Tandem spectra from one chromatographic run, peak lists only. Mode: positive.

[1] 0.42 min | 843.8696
203.0528:0.01 258.8176:0.01 372.0715:0.02 474.9977:0.01 504.8798:0.01 516.8765:0.01 528.8718:0.06 542.8893:0.04 543.9041:0.01 602.9108:0.26 603.9150:0.06 604.9178:0.01 619.9411:0.01 693.9781:0.05 694.9818:0.01 715.9567:0.01 728.8028:0.03 729.8160:0.01 843.8692:1.00

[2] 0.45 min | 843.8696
504.8765:0.01 528.8765:0.06 529.8723:0.01 542.8966:0.04 566.0595:0.01 602.9128:0.24 603.9201:0.04 619.9359:0.02 693.9775:0.05 715.9583:0.02 728.8093:0.03 843.8687:1.00

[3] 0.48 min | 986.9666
120.0795:0.04 166.0871:0.07 374.9860:0.04 435.0072:0.06 449.0214:0.11 466.0449:0.11 526.0686:0.08 528.8754:0.03 542.8879:0.07 560.9033:0.12 591.9427:0.06 602.9139:0.36 603.9158:0.05 607.9120:0.07 626.7819:0.03 639.7636:0.09 652.9692:0.20 653.9733:0.03 656.7858:0.12 730.8268:0.18 731.8305:0.05 743.8568:0.03 779.8808:0.05 803.8760:1.00 804.8796:0.20 805.8866:0.04 821.8860:0.33 822.8885:0.07 843.8732:0.06

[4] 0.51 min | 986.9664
120.0796:0.04 166.0873:0.07 435.0023:0.06 449.0202:0.12 466.0457:0.10 526.0699:0.06 528.8724:0.04 542.8907:0.06 560.9034:0.13 591.9388:0.06 602.9138:0.36 603.9164:0.07 607.9193:0.06 626.7708:0.03 639.7593:0.09 652.7930:0.03 652.9705:0.19 653.9720:0.03 656.7847:0.11 730.8232:0.18 731.8256:0.04 779.8799:0.06 803.8787:1.00 804.8834:0.23 805.8914:0.03 821.8876:0.27 822.8890:0.07 843.8770:0.04

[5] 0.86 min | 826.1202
146.0591:0.03 188.0705:0.45 189.0746:0.06 205.0961:0.11 622.0276:1.00 623.0346:0.14

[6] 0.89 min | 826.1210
146.0574:0.05 188.0698:0.37 189.0741:0.04 205.0960:0.11 622.0284:1.00 623.0306:0.12

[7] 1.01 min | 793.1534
137.0959:0.05 154.1218:0.28 172.1328:1.00 173.1369:0.10

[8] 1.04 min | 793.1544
137.0955:0.04 154.1220:0.27 155.1245:0.03 172.1326:1.00 173.1354:0.11

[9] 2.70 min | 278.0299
97.0118:0.04 108.0422:0.05 112.0229:0.08 112.0386:0.21 114.9961:0.11 125.0034:0.62 126.0111:1.00 127.0152:0.09 128.0110:0.05 128.0268:0.05 132.0207:0.05 138.0232:0.10 139.0294:0.05 140.0164:0.06 141.0001:0.08 141.0244:0.04 144.0243:0.04 152.0138:0.07 153.0208:0.04 156.0132:0.31 157.0178:0.06 160.0172:0.58 161.0180:0.04 165.0122:0.10 167.0128:0.04 167.0276:0.06 168.0110:0.06 169.0194:0.09 181.0172:0.04 182.0233:0.09 183.0330:0.24 209.0138:0.07 210.0191:0.10 211.0222:0.14 224.9874:0.12 225.9952:0.09

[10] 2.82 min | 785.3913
84.0842:0.14 129.1025:0.94 130.1068:0.17 159.0761:0.21 183.1472:0.20 185.0969:0.15 187.0735:0.43 187.1413:0.15 195.1125:0.14 208.1112:0.23 213.0882:0.12 215.1413:0.14 216.1331:0.31 217.0834:0.41 240.1014:0.16 240.1348:0.33 241.1388:0.14 258.1128:0.26 274.1020:0.13 313.1841:0.49 368.1947:0.13 369.1743:0.45 386.1969:0.19 438.1991:0.15 442.2263:0.27 465.2034:0.27 466.1924:0.32 483.2198:1.00 484.2202:0.27 525.2615:0.14 619.3037:0.14 665.3533:0.15 666.3650:0.15 693.3428:0.28 694.3549:0.13 753.4164:0.12

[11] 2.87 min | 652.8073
84.0461:0.08 84.0801:0.11 129.1012:1.00 130.0860:0.21 147.1156:0.13 182.1317:0.06 184.1129:0.07 185.0923:0.12 209.0962:0.16 213.0859:0.34 226.1165:0.29 227.0928:0.07 227.1198:0.11 240.1319:0.07 244.1286:0.27 247.0831:0.07 248.0750:0.06 258.1460:0.38 276.1577:0.28 277.1507:0.07 295.1407:0.07 316.1335:0.09 333.1328:0.07 344.1276:0.30 389.2446:0.19 415.1682:0.15 416.1760:0.07 455.1564:0.09 466.2044:0.07 516.2163:0.06 517.2161:0.06 526.2104:0.06 544.2012:0.18 545.2144:0.13 589.3267:0.07 652.8035:0.15

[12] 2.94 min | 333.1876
125.0909:0.05 130.0741:0.04 210.0859:0.04 226.0863:0.06 235.9435:0.04 242.0860:0.07 253.0786:0.07 254.0524:0.04 254.0830:0.16 255.0910:0.05 268.0966:0.13 270.0797:0.23 271.0759:0.08 331.0930:0.16 331.2032:0.05 333.1871:1.00

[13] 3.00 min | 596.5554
121.0277:0.21 126.0535:0.23 129.1013:0.76 131.1176:0.12 132.0475:0.10 138.0555:0.35 144.0663:0.52 151.0370:0.10 158.0954:0.09 167.0343:0.30 168.0649:0.11 179.0336:0.17 186.0788:0.36 196.0598:0.15 197.0431:0.30 204.0843:0.21 214.0705:0.16 215.0550:0.15 225.1257:0.12 226.1538:0.25 227.1058:0.17 242.1491:0.27 255.1427:0.25 256.0743:0.10 257.1134:0.10 257.1575:0.12 272.1677:0.10 274.0897:1.00 275.0980:0.12 292.1064:0.29 299.1692:0.27 300.1728:0.11 370.2408:0.25 453.2837:0.10 480.2971:0.09 593.3209:0.11

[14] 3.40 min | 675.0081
102.0516:0.05 129.1012:1.00 130.1051:0.08 184.1102:0.05 185.0903:0.10 201.0853:0.05 209.0970:0.07 213.0846:0.24 215.1373:0.06 216.1355:0.12 226.1185:0.31 227.1212:0.06 240.1347:0.08 244.1286:0.21 247.0718:0.05 250.1247:0.05 258.1487:0.05 260.1979:0.08 304.1688:0.04 332.1271:0.04 337.1447:0.05 341.1979:0.04 344.1272:0.14 344.2295:0.04 355.1615:0.05 387.1688:0.05 391.1974:0.06 415.1606:0.13 459.2619:0.05 475.3246:0.08 516.2064:0.04 519.2911:0.05 544.2074:0.18 573.3281:0.05 606.3233:0.06 629.3028:0.04

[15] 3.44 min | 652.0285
110.0731:0.43 143.1164:0.65 147.1125:0.25 169.1305:0.33 171.1129:0.32 183.1488:0.27 197.1282:0.34 203.1021:0.20 211.1446:0.49 221.1029:0.21 227.1037:0.28 231.0970:0.37 235.1170:0.17 244.1664:1.00 245.1683:0.18 267.1077:0.39 297.1915:0.17 310.2092:0.33 313.1877:0.18 325.1880:0.62 326.1860:0.18 331.1668:0.20 341.1826:0.20 356.1420:0.41 358.2066:0.45 396.2264:0.22 424.1502:0.27 465.2096:0.43 466.2157:0.16 493.2016:0.72 494.2007:0.20 564.2422:0.20 568.3452:0.46 569.3564:0.24 639.3839:0.22 640.3711:0.17

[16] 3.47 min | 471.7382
86.0962:0.17 110.0707:1.00 111.0757:0.10 130.0635:0.16 132.1022:0.27 152.0805:0.09 155.1195:0.06 159.0920:0.64 160.0927:0.05 165.0772:0.13 169.0748:0.25 170.0601:0.08 173.1284:0.16 195.0874:0.20 216.1028:0.11 224.1175:0.07 225.1010:0.09 234.0998:0.06 245.1836:0.06 251.1368:0.07 252.1331:0.07 278.1361:0.07 279.1269:0.09 288.1256:0.15 296.1492:0.87 297.1512:0.17 306.1176:0.46 307.1205:0.12 316.1234:0.08 324.1451:0.80 325.1479:0.11 386.1417:0.05 403.1620:0.08 435.1819:0.20 436.1827:0.07 453.1887:0.17

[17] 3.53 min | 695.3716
89.0580:0.10 110.0689:0.05 117.0875:0.17 123.0560:0.06 131.0709:0.14 133.0847:1.00 134.0929:0.06 147.0796:0.05 155.0828:0.06 174.9638:0.05 177.1116:0.54 178.1167:0.10 181.1085:0.06 219.1200:0.06 221.1369:0.10 225.0983:0.05 259.0334:0.08 265.1586:0.10 266.1156:0.05 298.1562:0.08 299.1641:0.05 309.1935:0.12 317.0914:0.07 362.0985:0.04 409.2131:0.05 439.1899:0.05 503.3174:0.06 510.2291:0.07 529.3134:0.08 679.4144:0.38 680.4117:0.07

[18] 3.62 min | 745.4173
86.0966:0.01 110.0760:0.01 133.0808:0.02 165.0829:0.01 185.0970:0.01 195.0821:0.01 622.0269:0.01 742.8319:0.01 745.4182:1.00

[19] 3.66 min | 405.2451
89.0981:0.01 133.0841:0.02 164.9999:0.01 174.0531:0.01 181.0348:0.01 189.0423:0.02 196.0842:0.02 207.0545:0.06 233.0707:0.03 251.0869:0.05 261.1269:0.02 277.0958:0.05 281.0973:0.02 303.1054:0.02 337.1996:0.01 365.1533:0.03 403.2123:0.08 405.2464:1.00

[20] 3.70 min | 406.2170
84.9643:0.65 126.0473:0.61 146.0212:0.61 146.9771:0.69 159.0882:0.99 169.0988:0.72 189.0518:0.83 211.0741:0.63 233.0715:1.00 249.0692:0.68 293.0221:0.71 380.2543:0.78

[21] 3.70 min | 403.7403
100.9817:0.42 102.0560:0.46 115.0757:0.47 225.0778:0.38 251.0774:1.00 271.1243:0.38 277.1032:0.40 321.1250:0.40

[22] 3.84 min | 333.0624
110.0523:0.03 119.0783:0.04 169.0884:0.07 170.0810:0.03 170.0955:0.06 184.0976:0.06 185.1083:0.06 192.0757:0.04 197.0149:0.04 197.0793:0.05 199.1012:0.04 207.0848:0.04 210.0897:0.07 211.0627:0.05 211.0898:0.07 212.0954:0.08 213.0663:0.04 213.1028:0.26 214.1010:0.05 225.0687:0.14 226.0723:0.43 227.0824:0.05 227.1156:0.23 229.0966:0.13 238.0768:0.03 240.0896:0.24 241.0591:0.03 241.0960:1.00 242.0987:0.14 253.0978:0.05 254.1030:0.04 255.1118:0.23 256.1125:0.05 283.1125:0.11 284.1131:0.04 331.2025:0.04

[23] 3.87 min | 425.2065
124.0747:0.12 136.0751:0.05 138.0891:0.05 148.0528:0.03 148.0751:0.42 149.0790:0.04 150.0903:0.06 153.0791:0.08 154.0854:0.10 164.1093:0.03 166.0868:0.23 167.0917:0.16 168.0969:0.09 174.0922:0.22 175.0993:0.05 182.1163:0.04 184.0730:0.09 192.1015:0.18 194.0969:0.23 195.0970:0.05 196.0746:0.12 197.0812:0.03 210.1114:0.09 222.0902:0.73 223.0927:0.11 283.1498:0.04 337.1582:0.04 375.1663:0.06 393.1780:1.00 394.1835:0.28 395.1897:0.04

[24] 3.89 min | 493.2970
277.0800:0.04 312.9613:0.07 321.1288:0.05 493.2975:1.00

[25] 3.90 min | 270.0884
88.0745:0.03 116.0510:0.05 117.0586:0.11 120.0454:0.06 125.0111:0.12 126.0171:0.03 127.0121:0.05 137.0131:0.06 138.0068:0.09 138.9944:1.00 139.9956:0.09 140.9897:0.19 144.0430:0.05 145.0515:0.15 146.0599:0.50 153.0312:0.04 154.0074:0.04 156.0161:0.05 162.0106:0.36 162.0548:0.28 163.0617:0.08 164.0072:0.09 180.0197:0.26 181.0239:0.07 182.0183:0.09 198.0309:0.67 199.0349:0.08 200.0275:0.15 201.0346:0.05 270.0848:0.06

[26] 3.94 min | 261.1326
91.0558:0.04 95.0489:0.33 96.9979:0.03 113.0586:0.32 123.0443:0.16 140.0503:0.04 141.0541:1.00 142.0586:0.03 150.0542:0.03 151.0410:0.05 159.0606:0.04 159.1115:0.04 163.0738:0.07 169.0488:0.34 170.0501:0.04 171.0383:0.10 189.0437:0.21 215.0297:0.05 217.0591:0.05 233.0439:0.03

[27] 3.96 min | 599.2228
100.0772:0.04 118.0824:0.03 150.0672:0.05 180.1025:0.16 182.0589:0.05 196.0744:0.03 206.1147:0.07 208.1307:0.04 224.1298:0.10 225.1295:0.03 242.1357:0.11 299.1385:0.06 423.1910:1.00 424.1951:0.23 425.1922:0.04

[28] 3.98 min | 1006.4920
86.0963:0.09 110.0702:0.13 127.0851:0.06 155.0821:0.24 225.1246:0.07 235.1204:0.07 252.1346:0.07 263.1379:1.00 264.1391:0.14 282.1432:0.07 310.1390:0.13 367.2323:0.36 368.2365:0.09 381.2156:0.07 395.2274:0.35 396.2268:0.09 400.1975:0.18 409.2093:0.10 418.2056:0.09 446.1996:0.07 464.2125:0.21 466.2289:0.07 535.2920:0.12 549.2914:0.11 550.3046:0.06 563.2784:0.19 564.2850:0.07 677.8165:0.10 731.8397:0.22 732.3381:0.13 792.3419:0.09 808.8828:0.25 809.3793:0.27 809.8715:0.13 842.3887:0.08 1006.4918:0.52

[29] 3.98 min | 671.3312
110.0693:0.30 136.0756:0.09 143.1175:0.09 155.0766:0.36 167.1169:0.07 197.1286:0.21 213.0885:0.23 225.1225:0.33 252.1335:0.08 254.1460:0.09 263.1038:0.10 263.1396:1.00 264.1382:0.20 282.1438:0.09 284.1045:0.07 301.1330:0.07 310.1358:0.22 350.1472:0.07 367.1585:0.07 367.2305:0.21 368.2390:0.09 382.1778:0.07 382.2034:0.06 395.2303:0.09 400.1985:0.13 409.2087:0.16 418.2100:0.11 421.1760:0.16 443.2145:0.08 464.2170:0.17 466.2224:0.17 492.2213:0.19 627.2881:0.07 634.2977:0.07 635.2919:0.06 655.2787:0.09

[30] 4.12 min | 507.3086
136.0772:0.04 170.9935:0.06 215.0315:0.04 262.9289:0.04 263.0730:0.05 290.0163:0.04 293.0607:0.04 505.2913:0.10 507.3076:1.00

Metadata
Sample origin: Homo sapiens
Mass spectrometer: maXis
Study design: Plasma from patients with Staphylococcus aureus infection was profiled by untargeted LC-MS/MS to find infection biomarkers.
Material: plasma
Study: S aureus infection biomarkers
Tags: GNPS, Metabolomics, plasma, human
